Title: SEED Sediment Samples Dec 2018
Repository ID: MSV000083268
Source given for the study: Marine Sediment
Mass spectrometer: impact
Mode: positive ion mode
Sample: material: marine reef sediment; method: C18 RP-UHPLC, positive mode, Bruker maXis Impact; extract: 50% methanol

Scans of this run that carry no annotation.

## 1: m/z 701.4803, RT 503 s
158.9648 4
200.9480 3
226.9501 16
307.2674 4
362.9232 4
644.0029 3
699.4479 8
699.9407 3
701.4814 100

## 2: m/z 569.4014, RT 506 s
90.9768 10
158.9641 20
226.9524 16
567.3569 9
567.8590 7
569.4030 100

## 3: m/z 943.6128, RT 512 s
90.9761 8
158.9624 29
200.9527 14
216.9258 12
226.9503 39
264.9291 6
307.2603 6
336.9254 7
352.8922 8
404.9130 6
418.8202 6
604.7936 6
943.6048 100

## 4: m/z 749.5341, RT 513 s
200.9505 3
216.9260 5
218.9182 4
226.9494 6
352.9040 2
746.5060 3
749.5372 100

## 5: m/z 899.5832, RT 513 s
158.9626 9
200.9520 10
216.9188 9
226.9507 13
307.2660 9
352.9117 7
362.9239 4
420.8821 4
488.8927 7
556.8702 4
896.5545 5
897.4889 4
899.5784 100

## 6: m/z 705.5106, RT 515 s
90.9766 3
158.9628 6
200.9564 2
216.9178 2
216.9371 2
226.9510 20
393.2914 2
705.5107 100

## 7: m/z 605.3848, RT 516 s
200.9518 24
311.2898 2
336.9247 2
605.3840 100

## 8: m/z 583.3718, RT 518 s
90.9759 2
252.8743 3
310.8431 2
311.2940 2
583.3729 100

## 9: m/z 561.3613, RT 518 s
158.9630 1
218.9192 1
226.9496 1
311.2937 3
558.4260 1
559.1266 2
559.4125 1
559.5168 2
561.3583 100

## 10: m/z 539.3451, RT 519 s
128.9522 1
158.9638 1
200.9517 8
256.2634 2
283.2569 1
311.2911 1
312.3000 1
539.3452 100

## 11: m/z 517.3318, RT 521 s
128.9536 1
184.8858 2
311.2899 2
515.3544 1
517.3319 100

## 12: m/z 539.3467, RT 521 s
80.9464 5
158.9627 6
200.9500 52
206.8937 5
216.9191 5
256.2597 6
282.2723 10
284.2923 7
539.3455 100

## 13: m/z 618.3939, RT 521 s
167.9995 7
329.9579 6
331.9511 14
353.9576 5
393.9682 15
413.9779 11
415.9716 12
455.9860 19
475.9915 22
477.9868 40
540.0015 100
541.0115 9
558.0142 27
618.3900 28

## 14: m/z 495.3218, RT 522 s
90.9764 4
158.9647 7
184.8862 6
226.9506 10
242.8457 2
311.3042 2
493.2662 2
495.3195 100

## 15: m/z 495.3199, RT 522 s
90.9762 11
158.9626 10
184.8846 8
242.8452 4
244.8425 5
495.3197 100

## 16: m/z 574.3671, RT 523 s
128.9538 2
184.8854 1
226.9487 1
337.3071 1
574.3650 100

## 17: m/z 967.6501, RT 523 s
90.9764 5
158.9600 6
200.9504 5
218.9195 5
226.9483 15
336.9243 5
488.8987 8
556.8732 6
624.8520 5
967.6512 100

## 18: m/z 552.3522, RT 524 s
550.6278 7
552.3525 100

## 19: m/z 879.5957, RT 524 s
158.9634 1
200.9512 1
226.9485 1
336.9262 1
877.5780 1
879.5976 100

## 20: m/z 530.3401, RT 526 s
64.9791 2
200.9520 10
530.3381 100

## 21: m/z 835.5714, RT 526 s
158.9637 1
226.9502 2
833.5528 5
835.5711 100

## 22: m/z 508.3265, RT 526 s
256.2575 2
508.3259 100

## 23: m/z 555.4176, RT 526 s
90.9772 5
158.9623 10
216.9209 7
226.9498 9
552.3502 5
552.6343 4
552.8621 6
553.2525 7
553.3501 7
555.4191 100

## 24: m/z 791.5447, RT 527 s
158.9631 1
200.9502 1
789.5276 5
791.5450 100

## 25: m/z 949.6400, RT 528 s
158.9606 1
200.9513 3
216.9218 1
226.9521 6
336.9279 3
404.9070 1
472.8931 1
540.8845 1
747.5108 1
949.6371 100

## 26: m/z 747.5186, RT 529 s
158.9627 1
200.9502 6
216.9218 1
226.9481 1
336.9241 2
404.9252 1
745.5006 2
747.5168 100

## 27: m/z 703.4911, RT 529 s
158.9620 1
226.9486 2
362.9206 1
703.4910 100

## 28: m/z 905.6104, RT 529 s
158.9627 2
200.9489 2
216.9212 1
226.9487 5
362.9231 1
430.9080 2
566.8948 1
881.8697 1
881.9061 1
882.2035 1
905.6099 100

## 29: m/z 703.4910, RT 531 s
90.9789 2
158.9629 9
200.9502 5
226.9503 19
294.9413 2
307.2647 2
362.9241 4
430.8369 3
681.4236 2
700.4583 4
703.4901 100

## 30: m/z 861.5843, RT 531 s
158.9610 2
200.9539 2
216.9233 2
226.9490 4
388.8445 1
394.8767 1
404.9148 1
410.7831 1
796.5194 1
837.5057 1
837.8303 2
861.5826 100

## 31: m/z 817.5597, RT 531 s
158.9621 1
200.9502 1
216.9219 1
226.9511 2
817.5579 100

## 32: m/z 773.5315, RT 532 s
158.9624 1
200.9487 1
226.9469 3
362.9212 1
430.9070 1
634.1379 1
708.4583 1
769.8173 1
773.5318 100

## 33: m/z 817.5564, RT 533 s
200.9509 6
216.9172 11
218.9160 5
226.9494 16
329.2370 6
793.4837 11
793.8170 8
815.4993 6
816.0033 6
817.5568 100

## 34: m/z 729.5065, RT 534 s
200.9502 1
216.9227 1
226.9490 1
252.8763 1
307.2578 1
320.8590 1
388.8464 1
729.5068 100

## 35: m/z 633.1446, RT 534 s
158.9624 12
184.8827 6
226.9495 25
294.8606 4
429.3369 8
430.3297 6
631.4650 5
633.1442 100

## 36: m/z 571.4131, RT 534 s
90.9775 5
184.8871 13
242.8510 6
252.8784 5
284.2633 5
284.2933 5
311.2928 6
568.3624 9
569.2925 5
571.4123 100

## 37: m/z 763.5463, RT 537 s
90.9784 4
158.9614 14
200.9509 7
216.9206 19
218.9171 5
226.9480 32
232.9061 4
352.8907 5
354.8922 4
362.9237 5
420.8795 5
739.4484 5
739.7787 4
763.5492 100

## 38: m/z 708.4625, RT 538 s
90.9766 6
200.9503 15
226.9488 9
232.9058 8
310.9213 5
336.9255 6
706.9469 5
708.4620 100

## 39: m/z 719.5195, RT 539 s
174.9492 2
200.9504 1
226.9508 2
242.9355 1
310.9197 2
378.9093 2
686.4562 2
686.9494 1
687.4504 1
695.4197 1
695.7593 1
696.1028 1
719.5207 100

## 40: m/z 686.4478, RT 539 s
90.9763 5
158.9642 15
200.9466 8
216.9177 16
218.9167 7
226.9516 22
280.9002 5
353.2806 9
412.8660 6
462.8775 6
684.4176 6
686.4500 100

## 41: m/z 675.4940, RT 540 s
64.9766 1
128.9541 1
200.9493 10
216.9195 1
226.9478 2
336.9229 4
404.9116 1
675.4939 100

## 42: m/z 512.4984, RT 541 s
102.0901 6
184.8885 8
228.2313 8
252.8723 11
256.2607 92
257.2661 19
283.2587 99
284.2635 32
311.2999 6
509.2427 5
509.3741 5
510.3376 13
510.8345 14
512.4963 100

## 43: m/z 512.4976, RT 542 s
88.0756 5
184.8869 10
228.2276 6
256.2601 98
257.2638 20
274.2731 6
283.2583 100
284.2615 25
311.2888 4
510.3380 30
510.8411 20
512.4980 73

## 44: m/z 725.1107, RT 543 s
158.9630 11
200.9510 14
216.9218 10
226.9472 13
252.8714 7
320.8570 9
346.7814 6
625.3616 6
625.6982 13
626.0231 11
626.3687 7
680.7537 8
723.4507 7
725.1087 100

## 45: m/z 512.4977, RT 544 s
102.0884 4
128.9500 5
184.8873 3
228.2288 5
242.8433 4
256.2598 97
257.2628 17
274.2697 9
283.2592 100
284.2623 20
311.2884 4
512.4972 75

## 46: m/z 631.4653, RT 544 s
90.9761 4
158.9613 5
226.8761 3
226.9479 18
355.0699 3
631.4676 100

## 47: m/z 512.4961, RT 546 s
128.9525 4
184.8859 6
228.2271 9
256.2594 100
257.2638 21
258.2662 4
274.2732 4
283.2587 90
284.2607 16
311.2930 7
512.4962 87

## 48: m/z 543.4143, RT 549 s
80.9456 7
90.9753 8
200.9478 100
226.8737 11
256.2560 14
284.2933 6
294.8604 7
311.2925 6
541.5222 8
543.4140 87

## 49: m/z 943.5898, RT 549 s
90.9744 5
158.9614 11
200.9477 16
216.9189 5
226.9481 17
336.9201 10
877.5481 18
878.0565 17
878.5555 9
943.5916 100

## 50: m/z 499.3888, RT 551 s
90.9752 12
158.9619 18
184.8874 6
185.8864 2
226.9490 13
252.8699 4
499.3869 100

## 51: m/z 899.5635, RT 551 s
158.9589 14
216.9163 14
226.9462 50
352.9109 24
362.9173 8
420.8904 9
488.8802 9
489.8922 6
556.8660 13
833.5279 13
834.0367 7
834.5272 10
863.0356 8
899.5669 100

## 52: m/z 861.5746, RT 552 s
90.9751 5
158.9622 10
200.9483 12
216.9213 9
226.9474 28
352.8936 7
388.8401 6
524.8151 7
797.0067 5
833.5275 5
834.0356 7
857.5482 5
859.5201 4
861.5788 100

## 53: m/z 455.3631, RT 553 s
80.9485 2
184.8850 11
455.3626 100

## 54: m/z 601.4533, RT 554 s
158.9617 5
184.8843 2
190.9183 2
200.9478 27
226.9495 8
326.8911 4
566.3593 2
598.3945 9
598.8910 4
599.3853 3
601.4557 100

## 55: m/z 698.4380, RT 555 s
158.9593 7
200.9488 7
218.9143 2
226.9474 15
227.1960 4
294.9326 2
674.7511 3
675.0781 3
675.4153 4
695.4294 2
695.7567 1
698.4368 100

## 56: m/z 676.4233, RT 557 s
90.9761 1
158.9612 2
184.8819 1
200.9475 28
218.9160 1
226.9468 3
227.1958 2
336.9209 3
404.8990 2
656.0720 1
656.4020 3
674.7405 9
676.4236 100

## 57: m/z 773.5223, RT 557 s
158.9606 10
200.9482 13
226.9465 52
310.9207 3
336.9250 5
362.8460 6
362.9171 5
368.8754 3
430.8371 4
438.2243 3
654.9066 4
708.9530 3
742.4481 3
773.5246 100

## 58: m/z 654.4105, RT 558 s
184.8826 1
200.9480 1
216.9377 1
226.9474 1
227.1960 3
554.3274 1
617.3687 1
654.4099 100

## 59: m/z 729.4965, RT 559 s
158.9590 1
200.9490 1
218.9147 1
226.9473 2
252.8709 1
320.8533 1
388.8410 1
686.4150 1
704.0955 1
704.4268 1
704.7681 1
727.4575 1
727.9505 1
729.4977 100

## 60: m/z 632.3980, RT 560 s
90.9751 1
158.9615 2
226.8703 1
226.9465 2
227.1969 2
228.1998 1
294.8559 1
612.3809 1
630.7156 1
632.3978 100

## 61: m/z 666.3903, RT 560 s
158.9621 8
200.9462 14
226.9479 11
311.2898 6
632.3969 100
632.8987 63
633.4034 24
633.9048 5
663.4187 6
664.4286 7

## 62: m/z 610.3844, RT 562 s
200.9475 4
227.1953 2
336.9238 1
610.3843 100

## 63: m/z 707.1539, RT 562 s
90.9761 1
158.9612 1
200.9477 5
226.9463 4
310.8254 1
310.9191 1
336.9146 1
368.8824 1
610.3884 1
610.8857 1
676.4319 1
676.9249 1
705.4446 1
707.1536 100

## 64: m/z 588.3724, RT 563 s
227.1965 2
588.3721 100

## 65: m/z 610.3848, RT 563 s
64.9734 2
158.9631 2
184.8871 2
200.9481 57
216.9179 2
226.9476 7
227.1933 2
336.9196 7
568.0114 2
610.3846 100

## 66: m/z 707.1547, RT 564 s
158.9616 20
174.9500 7
200.9472 39
226.9471 17
252.8716 8
284.9127 5
310.9231 7
320.8567 5
336.9181 8
378.8201 5
436.8658 7
588.8727 5
705.4355 5
707.1559 100

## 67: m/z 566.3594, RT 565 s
158.9603 2
226.9464 2
227.1949 1
566.3597 100

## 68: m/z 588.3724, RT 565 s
90.9736 1
158.9618 1
184.8852 1
200.9476 3
216.9189 1
218.9125 1
227.1955 1
252.8710 2
488.2876 1
588.3720 100

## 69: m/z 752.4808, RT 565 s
158.9625 5
200.9470 2
216.9182 5
226.9467 9
307.2628 2
342.8750 2
352.9028 2
566.3616 2
603.3592 17
603.8594 8
604.3587 3
605.3648 2
686.4399 2
752.4802 100

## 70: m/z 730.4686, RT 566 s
90.9741 1
158.9623 2
200.9475 2
226.9452 2
252.8783 1
307.2527 1
320.8569 3
388.8423 2
566.8658 1
581.3475 19
581.8479 14
582.3529 5
582.8577 1
730.4680 100

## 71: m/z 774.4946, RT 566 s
158.9618 9
174.9506 3
200.9467 14
226.9478 34
232.9072 4
294.9316 4
336.9201 5
453.3117 4
559.3254 4
581.3506 3
708.4594 8
708.9586 7
772.0063 3
774.4928 100

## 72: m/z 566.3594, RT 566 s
90.9752 1
158.9608 2
226.9470 4
227.1960 1
566.3593 100

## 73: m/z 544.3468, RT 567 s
200.9478 1
227.1970 1
544.3460 100

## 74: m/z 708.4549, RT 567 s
158.9619 2
200.9483 11
226.9451 5
242.8395 2
243.9332 2
307.2566 1
336.9209 4
368.8755 2
378.9053 2
544.3487 3
559.3358 16
559.8348 11
560.3383 4
708.4545 100

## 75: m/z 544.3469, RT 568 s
200.9468 1
227.1954 1
544.3464 100

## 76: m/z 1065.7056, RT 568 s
158.9606 1
200.9463 1
226.9470 2
227.1953 1
1065.7052 100

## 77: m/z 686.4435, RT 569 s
158.9567 2
200.9489 5
216.9174 6
218.9171 6
226.9468 11
537.3235 22
537.8259 14
538.3218 4
538.8101 2
684.4354 2
686.4422 100

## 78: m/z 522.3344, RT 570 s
80.9454 1
184.8855 2
252.8706 1
522.3336 100

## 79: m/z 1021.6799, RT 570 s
227.1960 1
1021.6801 100

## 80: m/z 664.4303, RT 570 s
158.9593 11
190.9168 3
200.9486 15
226.9459 25
252.8713 3
258.9055 3
311.2866 6
320.8582 4
394.8742 3
453.3095 4
497.3283 3
498.3351 4
515.3056 4
664.4289 100

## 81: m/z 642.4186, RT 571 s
158.9626 10
200.9466 25
226.9454 4
242.8429 4
252.8732 4
283.2495 6
311.2844 3
312.2968 5
378.9068 4
493.2944 16
493.8063 9
640.4301 36
642.4157 100

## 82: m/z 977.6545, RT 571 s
977.6542 100

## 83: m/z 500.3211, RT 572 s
90.9752 15
158.9606 29
182.8920 1
184.8861 8
200.9485 1
226.9457 20
252.8697 12
320.8591 1
500.3203 100

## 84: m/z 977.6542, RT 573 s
158.9615 1
226.9460 1
977.6536 100

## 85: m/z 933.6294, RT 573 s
933.6285 100

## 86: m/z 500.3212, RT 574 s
90.9742 61
158.9601 100
184.8834 31
226.8739 5
226.9467 79
252.8724 25
320.8561 9
497.3166 5
497.3701 8
498.3747 8

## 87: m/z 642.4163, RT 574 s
200.9494 15
216.9196 5
226.9479 9
639.6030 3
639.9211 3
640.4288 100
642.4189 9

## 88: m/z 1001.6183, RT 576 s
158.9592 13
200.9419 8
226.9461 29
326.8988 6
524.8149 7
592.8037 7
889.6035 16
933.6300 66
934.6329 36
935.6313 10
997.6931 85
998.6975 100
999.6995 49
1001.6259 8

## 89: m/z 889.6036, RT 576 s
889.6041 100

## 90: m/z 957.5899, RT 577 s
226.9468 5
889.6033 100
890.6080 52
891.6124 13
953.6697 16
954.6738 22
955.6767 7
957.5997 4

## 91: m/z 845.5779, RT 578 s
845.5779 100
